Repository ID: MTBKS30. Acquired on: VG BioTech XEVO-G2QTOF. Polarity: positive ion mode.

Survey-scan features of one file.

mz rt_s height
723.218 173 2.8e2
149.060 173 2.4e2
181.086 174 8.1e2
295.058 174 3.7e2
705.161 174 3.2e2
444.245 174 2.6e2
499.116 174 2.4e2
197.114 174 1.8e2
217.156 175 5.8e2
235.170 175 4.6e2
199.148 175 3.7e2
159.117 175 1.7e2
747.154 175 1.6e2
659.141 175 1.3e2
611.148 175 3.8e2
487.139 175 2.7e2
214.086 175 2.6e2
153.088 175 1.4e2
155.107 175 1.3e2
466.139 176 7.5e2
301.030 176 3.4e2
183.065 176 3.0e2
705.201 176 2.5e2
223.130 177 3.5e2
171.135 177 3.1e2
707.161 177 1.6e2
531.123 177 1.6e2
414.065 177 1.3e2
205.122 178 8.0e2
660.179 178 6.2e2
407.136 178 3.3e2
710.184 178 3.0e2
111.019 178 1.9e2
692.170 179 4.8e2
349.130 179 3.2e2
501.135 179 1.6e2
130.007 179 1.3e2
225.150 180 6.0e2
674.149 180 3.1e2
219.176 180 3.0e2
182.081 180 1.9e2
361.092 180 1.7e2
201.163 181 2.2e2
171.992 181 1.6e2
193.143 181 1.4e2
339.109 181 5.0e2
130.157 181 2.7e2
110.020 181 2.6e2
213.118 181 1.9e2
186.956 181 1.8e2
197.081 181 5.8e2
579.210 181 3.9e2
346.129 181 2.9e2
130.966 181 2.7e2
471.129 181 2.6e2
693.200 181 2.3e2
493.218 182 8.3e2
443.236 182 3.5e2
153.126 182 2.9e2
660.152 182 2.0e2
167.142 182 1.9e2
705.186 182 1.4e2
337.093 185 5.5e2
133.101 185 4.3e2
709.217 185 2.4e2
181.050 186 7.0e2
179.034 186 3.7e2
147.115 186 2.1e2
398.201 188 8.3e2
165.051 188 5.0e2
361.097 188 3.1e2
183.104 188 1.6e2
259.080 188 1.5e2
295.107 189 7.0e2
523.198 189 1.7e2
163.062 190 1.9e2
318.138 191 7.0e2
197.116 191 5.5e2
319.116 191 3.2e2
179.108 191 3.0e2
217.161 191 2.4e2
654.252 191 8.4e2
227.165 191 5.9e2
668.211 191 3.7e2
362.119 192 5.6e2
209.121 192 4.2e2
670.229 192 1.8e2
705.158 192 1.4e2
443.225 193 5.5e2
916.230 193 3.1e2
641.174 193 2.9e2
787.213 193 2.7e2
675.192 193 1.9e2
187.132 193 1.7e2
495.218 194 4.5e2
225.143 194 1.3e2
309.091 196 1.3e2
85.029 197 3.9e2
606.280 197 3.4e2
705.199 197 2.4e2
859.200 197 2.2e2
121.065 197 2.0e2
206.081 198 7.0e2
1042.448 198 5.8e2
140.068 198 4.1e2
273.181 199 5.5e2
590.280 199 3.1e2
169.122 199 1.9e2
130.968 199 1.9e2
191.103 199 1.5e2
129.052 199 1.4e2
481.176 200 7.7e2
178.055 200 6.0e2
408.181 200 3.6e2
199.131 200 3.0e2
169.049 200 2.6e2
171.138 200 2.5e2
181.121 200 2.3e2
185.116 200 2.2e2
389.157 201 5.7e2
109.100 201 3.0e2
171.134 201 2.8e2
167.104 201 2.6e2
167.070 201 2.2e2
365.134 203 6.7e2
137.062 203 6.1e2
179.111 203 5.2e2
442.128 203 4.0e2
220.059 203 3.7e2
110.019 203 2.2e2
417.159 203 2.0e2
135.081 203 2.0e2
153.127 203 1.8e2
127.110 203 1.5e2
428.190 203 1.5e2
445.188 203 1.3e2
371.205 205 5.0e2
428.167 205 2.8e2
171.101 205 2.6e2
125.097 205 2.4e2
435.163 205 2.1e2
168.065 205 1.8e2
233.153 205 1.4e2
405.196 206 1.6e2
151.075 206 7.8e2
438.197 206 6.3e2
589.265 206 3.9e2
642.314 206 3.9e2
211.167 206 1.9e2
604.264 206 1.5e2
441.116 207 4.5e2
750.328 207 4.5e2
121.101 207 3.8e2
330.192 207 3.5e2
329.102 209 5.7e2
165.090 209 4.5e2
240.163 209 3.2e2
757.235 209 1.9e2
549.254 210 6.7e2
137.096 210 5.9e2
240.157 210 4.5e2
219.170 210 4.1e2
169.087 210 3.3e2
107.085 210 3.0e2
509.183 210 2.4e2
147.045 212 7.8e2
485.236 212 1.2e2
507.209 213 3.1e2
339.109 213 2.5e2
130.964 213 2.4e2
110.020 213 2.4e2
169.120 213 1.7e2
610.267 213 1.5e2
608.275 214 8.2e2
163.058 214 5.3e2
609.292 214 5.2e2
158.004 214 2.7e2
757.220 214 2.6e2
493.202 214 1.8e2
665.224 214 1.7e2
521.252 214 1.3e2
145.049 215 6.1e2
97.028 215 5.6e2
681.298 215 4.0e2
368.022 215 1.7e2
145.100 215 1.5e2
283.171 215 1.4e2
520.192 216 3.6e2
457.157 216 2.7e2
585.233 216 2.5e2
438.189 217 6.0e2
409.133 217 4.6e2
155.105 217 3.8e2
217.158 217 2.2e2
497.224 217 2.1e2
213.114 217 1.4e2
409.126 218 6.2e2
255.197 218 2.6e2
339.111 220 5.1e2
381.227 220 3.8e2
167.071 220 2.5e2
181.085 220 8.0e2
688.271 220 3.2e2
775.201 220 2.7e2
343.083 220 2.3e2
193.157 220 2.0e2
199.132 220 1.9e2
205.122 220 1.6e2
569.236 220 1.3e2
381.129 221 6.2e2
391.088 221 3.9e2
590.264 221 2.8e2
443.294 221 2.8e2
251.128 221 2.2e2
314.141 221 1.9e2
169.124 221 1.8e2
182.988 221 1.4e2
485.263 221 1.4e2
141.959 221 1.4e2
373.071 221 5.3e2
369.117 221 4.8e2
158.001 221 3.5e2
492.191 221 3.1e2
551.193 221 2.8e2
207.064 221 2.4e2
451.207 221 2.2e2
111.020 221 2.2e2
552.266 221 1.6e2
128.949 221 1.6e2
345.193 221 1.5e2
307.128 222 7.2e2
223.136 222 3.5e2
387.209 222 2.6e2
195.102 222 2.5e2
579.207 222 2.0e2
159.116 222 1.9e2
121.063 222 1.9e2
267.157 222 1.4e2
610.307 222 6.2e2
502.188 222 4.0e2
470.088 222 3.3e2
162.054 222 3.2e2
589.377 222 3.1e2
293.105 222 3.0e2
466.232 222 2.1e2
125.096 222 2.1e2
435.226 222 2.1e2
186.956 222 1.9e2
607.283 222 1.8e2
149.097 222 1.4e2
592.296 223 5.6e2
181.120 223 3.6e2
216.125 223 3.5e2
503.194 223 3.2e2
123.116 223 2.9e2
293.096 223 2.6e2
519.253 223 2.3e2
183.138 223 2.1e2
130.008 223 1.9e2
163.149 223 1.6e2
291.193 223 1.3e2
467.241 223 1.3e2
172.096 223 2.4e2
427.315 223 1.8e2
389.217 224 6.3e2
537.209 224 6.0e2
640.268 224 1.9e2
284.108 224 1.9e2
199.151 224 1.5e2
588.258 224 1.5e2
625.379 224 3.5e2
168.065 224 2.6e2
599.214 224 4.4e2
227.163 224 3.3e2
451.238 224 2.4e2
251.164 224 2.1e2
375.068 224 2.1e2
638.280 224 2.1e2
550.238 224 1.6e2
933.265 225 6.3e2
219.149 225 5.2e2
209.119 225 3.4e2
485.251 225 2.3e2
179.110 225 2.1e2
450.745 225 2.1e2
769.348 225 1.4e2
223.059 226 8.1e2
85.028 226 7.6e2
253.144 226 6.9e2
528.241 226 6.9e2
264.151 226 6.2e2
603.268 226 6.0e2
157.050 226 5.6e2
438.231 226 4.3e2
139.075 226 3.6e2
109.027 226 3.5e2
622.248 226 2.9e2
139.038 226 2.2e2
185.116 226 1.8e2
249.153 226 1.5e2
806.411 228 6.9e2
381.228 228 6.6e2
325.113 228 5.4e2
211.134 228 5.3e2
843.291 228 4.8e2
523.193 228 4.7e2
227.128 228 3.1e2
339.107 228 3.1e2
414.165 228 2.3e2
418.157 228 1.8e2
417.143 228 1.6e2
237.148 228 1.3e2
448.108 230 7.7e2
459.216 230 2.5e2
473.200 230 3.7e2
521.260 230 3.5e2
627.297 230 2.5e2
604.261 232 5.9e2
135.118 232 5.4e2
158.963 232 4.6e2
153.129 232 4.3e2
167.108 232 3.7e2
161.131 232 2.8e2
371.146 232 2.3e2
627.284 232 1.8e2
625.304 232 6.3e2
423.197 232 5.4e2
309.079 232 3.6e2
435.252 232 3.4e2
429.183 232 2.5e2
137.061 232 1.4e2
640.283 234 5.1e2
301.034 236 8.3e2
594.285 236 5.9e2
622.266 236 4.4e2
163.111 236 1.5e2
626.297 237 7.5e2
579.197 237 4.3e2
590.295 237 3.7e2
607.293 237 3.0e2
579.214 238 8.3e2
139.075 238 6.7e2
401.158 238 4.7e2
576.269 238 3.4e2
501.251 238 3.2e2
581.212 238 2.6e2
233.119 238 2.4e2
702.273 238 2.4e2
551.254 238 1.6e2
625.292 239 4.6e2
570.234 239 2.9e2
178.056 239 2.8e2
454.266 239 2.3e2
205.123 239 2.3e2
389.211 239 2.2e2
520.271 239 2.2e2
521.277 239 2.0e2
207.059 239 1.8e2
549.276 239 1.8e2
267.182 239 1.5e2
431.230 239 1.3e2
754.354 239 1.3e2
344.155 240 7.6e2
182.079 240 7.6e2
469.254 240 3.4e2
625.270 240 3.1e2
187.096 240 2.3e2
638.260 240 2.2e2
407.142 240 2.0e2
505.274 241 4.2e2
594.275 241 3.1e2
475.229 241 2.6e2
330.130 241 2.4e2
535.237 241 2.3e2
265.155 241 2.2e2
189.129 241 2.0e2
453.263 241 7.0e2
339.105 241 6.1e2
413.182 241 3.1e2
688.276 241 2.5e2
267.171 241 2.2e2
151.076 241 1.9e2
457.196 241 1.8e2
683.301 241 1.6e2
265.165 241 1.3e2
219.174 243 7.1e2
610.296 243 5.7e2
130.965 243 4.4e2
333.151 243 4.2e2
706.271 243 3.2e2
201.168 243 3.2e2
540.217 243 2.3e2
201.156 243 1.9e2
572.275 243 1.6e2
153.091 243 1.5e2
275.200 243 1.4e2
467.231 244 7.2e2
213.148 244 5.6e2
173.130 244 4.5e2
283.165 244 3.6e2
